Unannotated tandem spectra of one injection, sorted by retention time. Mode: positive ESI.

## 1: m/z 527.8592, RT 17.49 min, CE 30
strong (>30%): 495.091 440.984 422.803 366.654 137.096 95.086 89.060 68.040

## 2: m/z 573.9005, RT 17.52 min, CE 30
strong (>30%): 369.418 187.127 183.101 103.951 98.050 54.924

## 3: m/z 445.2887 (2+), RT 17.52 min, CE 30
strong (>30%): 133.086 89.060
medium (5-30%): 359.029 203.129 177.112 155.099 124.081 111.117 109.102 102.068 97.065 91.591 80.055 73.029

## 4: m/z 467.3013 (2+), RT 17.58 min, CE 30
strong (>30%): 177.112 133.086 89.061
medium (5-30%): 283.175 221.139 199.126 155.100 131.071 124.081 102.068 91.593 87.045 80.055 73.029

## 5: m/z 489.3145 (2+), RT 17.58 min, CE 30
strong (>30%): 133.087 89.061
medium (5-30%): 572.449 177.113 155.099 131.071 124.081 117.871 102.068 99.045 91.592 87.045 80.056 73.029

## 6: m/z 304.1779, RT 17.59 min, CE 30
strong (>30%): 111.117
medium (5-30%): 199.170 112.121 69.071

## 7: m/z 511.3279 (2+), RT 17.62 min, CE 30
strong (>30%): 133.086 91.594 89.060
medium (5-30%): 998.085 968.377 594.254 563.403 395.204 387.459 271.374 177.112 102.069 92.942 91.589

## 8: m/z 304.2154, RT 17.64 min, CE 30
strong (>30%): 111.117
medium (5-30%): 199.170 112.121 69.071

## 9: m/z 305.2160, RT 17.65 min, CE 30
strong (>30%): 111.117
medium (5-30%): 199.170 112.121 69.071

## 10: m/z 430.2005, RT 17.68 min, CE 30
strong (>30%): 347.189 329.179 313.273 192.980 191.984 161.031 109.102
medium (5-30%): 328.179 311.166 191.970 151.977 95.086 72.938 63.967

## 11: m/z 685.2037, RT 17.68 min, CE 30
strong (>30%): 373.254 361.027 360.031 359.030 313.274 239.096 225.044 91.058
medium (5-30%): 573.468 355.069 299.063 167.056 135.023 73.048

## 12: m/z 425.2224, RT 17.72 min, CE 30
strong (>30%): 329.179 151.977 108.959 90.949 72.938 71.930 55.935
medium (5-30%): 347.188 308.144 147.982 146.974 129.971 128.964 105.935

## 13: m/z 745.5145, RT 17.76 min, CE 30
strong (>30%): 331.215 313.205
medium (5-30%): 416.241 415.238 388.243 387.242 369.231 355.251 332.218 314.208 313.170 295.195 178.021
weak (<5%): 417.243

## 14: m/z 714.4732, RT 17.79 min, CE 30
strong (>30%): 347.187 329.177 313.274 90.948
medium (5-30%): 402.208 342.149 314.278 311.166 308.145 151.977 125.961 72.938 71.930 55.935

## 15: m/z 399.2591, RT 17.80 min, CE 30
strong (>30%): 161.030
medium (5-30%): 399.260 179.041 162.031 114.092
weak (<5%): 221.087 109.102

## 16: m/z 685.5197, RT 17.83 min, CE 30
strong (>30%): 373.253 360.032 359.029 91.058
medium (5-30%): 573.469 391.262 374.257 361.027 313.274 239.095 225.043 173.039 167.056 73.048

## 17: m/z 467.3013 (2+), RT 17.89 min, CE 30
strong (>30%): 133.086 89.061
medium (5-30%): 221.139 177.113 155.099 146.094 134.089 124.081 107.070 102.068 91.594 87.045 80.055 73.029

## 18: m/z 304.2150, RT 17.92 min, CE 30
strong (>30%): 111.117
medium (5-30%): 199.170 112.121 69.071

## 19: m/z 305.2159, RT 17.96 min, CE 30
strong (>30%): 111.117 69.071
medium (5-30%): 199.170 112.121

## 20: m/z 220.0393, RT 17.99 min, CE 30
strong (>30%): 205.160 203.145 185.081 177.957 161.133 159.970 153.956 136.953 118.943 111.045 101.060 89.060 87.045 83.911

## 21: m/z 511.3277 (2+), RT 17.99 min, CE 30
strong (>30%): 133.086 91.594 89.061
medium (5-30%): 819.841 501.113 398.946 250.781 179.782 177.113 152.642 145.714 138.750 129.251 123.081

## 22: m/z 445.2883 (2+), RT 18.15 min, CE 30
strong (>30%): 361.217 133.086 89.060
medium (5-30%): 343.207 203.128 177.112 155.100 124.081 111.117 91.593 87.045 80.055 73.029 69.071

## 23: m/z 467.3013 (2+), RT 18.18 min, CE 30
strong (>30%): 177.112 133.086 89.061
medium (5-30%): 221.140 155.099 134.090 124.081 102.068 99.045 91.594 87.045 80.055 73.065
weak (<5%): 97.065

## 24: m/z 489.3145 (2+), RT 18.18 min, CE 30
strong (>30%): 133.086 89.061
medium (5-30%): 369.207 328.164 327.162 309.152 177.113 155.099 131.071 102.068 90.948 87.045 80.055 73.029

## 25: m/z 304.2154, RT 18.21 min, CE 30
strong (>30%): 111.117
medium (5-30%): 199.170 112.121 69.071

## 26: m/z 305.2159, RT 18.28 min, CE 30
strong (>30%): 111.117
medium (5-30%): 199.170 112.121 69.071

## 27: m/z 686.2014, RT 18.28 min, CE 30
strong (>30%): 373.254
medium (5-30%): 581.469 574.471 573.472 415.300 391.265 374.256 359.029 347.238 333.223 313.275 173.040 167.056 91.058

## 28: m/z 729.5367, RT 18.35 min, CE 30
strong (>30%): 400.261 399.260 372.267 371.265 161.030
medium (5-30%): 611.492 610.497 609.497 401.260 373.264 333.250 313.273 163.028 162.032

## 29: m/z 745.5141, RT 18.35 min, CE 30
strong (>30%): 415.238 331.216 314.209 313.206 178.020
medium (5-30%): 416.241 387.245 370.235 369.233 355.253 332.220 296.197 295.192 196.031

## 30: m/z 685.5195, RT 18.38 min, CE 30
strong (>30%): 573.468 373.253
medium (5-30%): 581.475 574.472 415.300 413.308 391.264 381.260 374.256 347.238 333.221 313.274 173.039 157.067

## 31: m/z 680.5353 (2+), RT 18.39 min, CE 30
strong (>30%): 350.760 350.258
medium (5-30%): 387.242 351.261 231.645 231.143
weak (<5%): 313.206 223.049 112.029

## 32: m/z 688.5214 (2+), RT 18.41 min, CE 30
strong (>30%): 403.215 385.204 329.178 313.274
medium (5-30%): 477.250 459.241 405.216 404.218 402.218 347.188 314.278 239.237 109.102 95.086

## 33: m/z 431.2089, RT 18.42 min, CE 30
strong (>30%): 379.135 329.180 313.275 192.981 149.120 123.081 109.102 97.065 95.086 89.060 73.020

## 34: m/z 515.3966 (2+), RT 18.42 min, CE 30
strong (>30%): 350.760 350.258 231.143
medium (5-30%): 387.243 351.261 331.217 313.274 313.206 231.645 223.049 112.029
weak (<5%): 95.086

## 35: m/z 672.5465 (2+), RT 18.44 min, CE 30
strong (>30%): 371.265 342.771 342.269 223.154
medium (5-30%): 389.275 373.264 372.267 343.270 313.274 239.237 223.656 207.072 109.102 95.086

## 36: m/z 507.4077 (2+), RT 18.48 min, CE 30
strong (>30%): 372.268 371.265 342.269 223.155
medium (5-30%): 373.265 342.771 333.248 313.275 223.656 207.072 104.040 95.086 85.102 71.086

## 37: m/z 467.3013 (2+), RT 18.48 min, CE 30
strong (>30%): 133.086 89.061
medium (5-30%): 398.215 221.139 205.989 177.113 155.099 146.094 124.081 102.068 91.595 87.045 80.055 73.029

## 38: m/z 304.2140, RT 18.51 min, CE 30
strong (>30%): 111.117
medium (5-30%): 199.170 112.121 69.071

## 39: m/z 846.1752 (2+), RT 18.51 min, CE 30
strong (>30%): 350.760 350.258
medium (5-30%): 387.242 351.262 231.645 231.143

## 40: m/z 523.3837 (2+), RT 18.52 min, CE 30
strong (>30%): 403.215 402.217 385.205 329.177 313.274 95.086
medium (5-30%): 405.217 347.188 239.237 109.102 91.593 85.102 83.086 81.070

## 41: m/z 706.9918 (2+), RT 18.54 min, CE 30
strong (>30%): 377.218
medium (5-30%): 1284.652 1211.751 788.990 696.394 649.379 623.367 459.173 377.719 376.718 313.276 258.103 239.238 109.102

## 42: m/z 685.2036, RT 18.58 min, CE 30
strong (>30%): 573.468 373.253
medium (5-30%): 415.297 391.263 374.256 360.030 359.029 347.237 333.222 313.275 239.096 173.039 167.056 91.058

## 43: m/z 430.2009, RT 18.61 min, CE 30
strong (>30%): 329.180 313.275 192.980 191.971 169.088 164.986 161.031 151.977 151.149 121.102 114.024 90.949 72.938
medium (5-30%): 95.086

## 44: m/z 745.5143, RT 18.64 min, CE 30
strong (>30%): 725.375 331.218 314.209 313.206
medium (5-30%): 631.596 282.097 208.872 159.919 69.051

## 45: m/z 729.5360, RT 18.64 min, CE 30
strong (>30%): 724.561 490.962 371.265 215.885 161.030 134.863 110.934 110.881 78.994 74.003

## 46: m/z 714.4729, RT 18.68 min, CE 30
strong (>30%): 396.898 176.497 167.886 91.594 74.629 58.111 54.899 51.319

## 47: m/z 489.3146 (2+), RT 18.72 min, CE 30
strong (>30%): 133.086 89.060
medium (5-30%): 379.102 221.138 209.983 191.972 177.112 146.094 109.102 101.060 91.593 87.045 80.055 73.029

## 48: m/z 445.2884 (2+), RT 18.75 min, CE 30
strong (>30%): 177.113 133.086 89.061
medium (5-30%): 359.030 203.128 199.126 178.115 167.055 111.118 107.070 102.068 87.045 80.055 73.029

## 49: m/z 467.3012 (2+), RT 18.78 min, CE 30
strong (>30%): 177.112 133.086 89.061
medium (5-30%): 199.127 175.097 155.099 146.093 131.070 124.081 102.068 91.595 87.045 80.055 73.029

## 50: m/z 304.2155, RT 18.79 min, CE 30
strong (>30%): 111.117
medium (5-30%): 199.170 112.121 69.071

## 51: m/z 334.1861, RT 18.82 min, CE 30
strong (>30%): 270.841 253.866 252.922 250.935 232.927 149.024 133.087 115.076 113.061 111.081 101.061 99.045 97.065 89.060

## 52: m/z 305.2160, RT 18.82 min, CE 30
strong (>30%): 111.117
medium (5-30%): 199.170 112.121 69.071

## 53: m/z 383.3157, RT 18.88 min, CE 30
strong (>30%): 320.725 265.182 129.055 109.102 69.071
medium (5-30%): 68.045

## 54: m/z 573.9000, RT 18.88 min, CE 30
strong (>30%): 540.308 426.798 338.059 318.790 113.060

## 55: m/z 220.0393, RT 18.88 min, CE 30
strong (>30%): 205.159 177.957 161.134 159.970 153.956 147.051 136.953 135.945 132.924 118.943 115.076 90.978 89.060 87.045

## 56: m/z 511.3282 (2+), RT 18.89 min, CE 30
strong (>30%): 133.086 91.591 89.061
medium (5-30%): 1009.843 913.919 848.153 729.406 538.838 391.776 177.113 176.653 146.621 87.045 80.055

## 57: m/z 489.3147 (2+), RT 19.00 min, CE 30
strong (>30%): 177.112 133.086 89.061
medium (5-30%): 466.362 196.393 155.099 134.090 131.070 124.081 123.080 102.068 91.595 87.045 73.029

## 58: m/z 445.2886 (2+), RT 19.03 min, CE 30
strong (>30%): 133.086 89.061
medium (5-30%): 221.138 203.128 177.113 155.100 134.090 124.081 102.068 91.595 91.058 87.045 80.055 73.029

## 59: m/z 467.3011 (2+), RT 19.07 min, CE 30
strong (>30%): 133.086 89.061
medium (5-30%): 221.139 177.112 155.099 131.071 124.081 102.068 97.066 91.591 87.045 80.055 73.029
weak (<5%): 759.953

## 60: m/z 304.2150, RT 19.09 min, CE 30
strong (>30%): 111.117
medium (5-30%): 199.170 112.121 69.071

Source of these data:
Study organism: Reticulitermes speratus
Mass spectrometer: Q Exactive
This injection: isolate: QF_MT552; organism: Reticulitermes speratus; tissue: Queen food
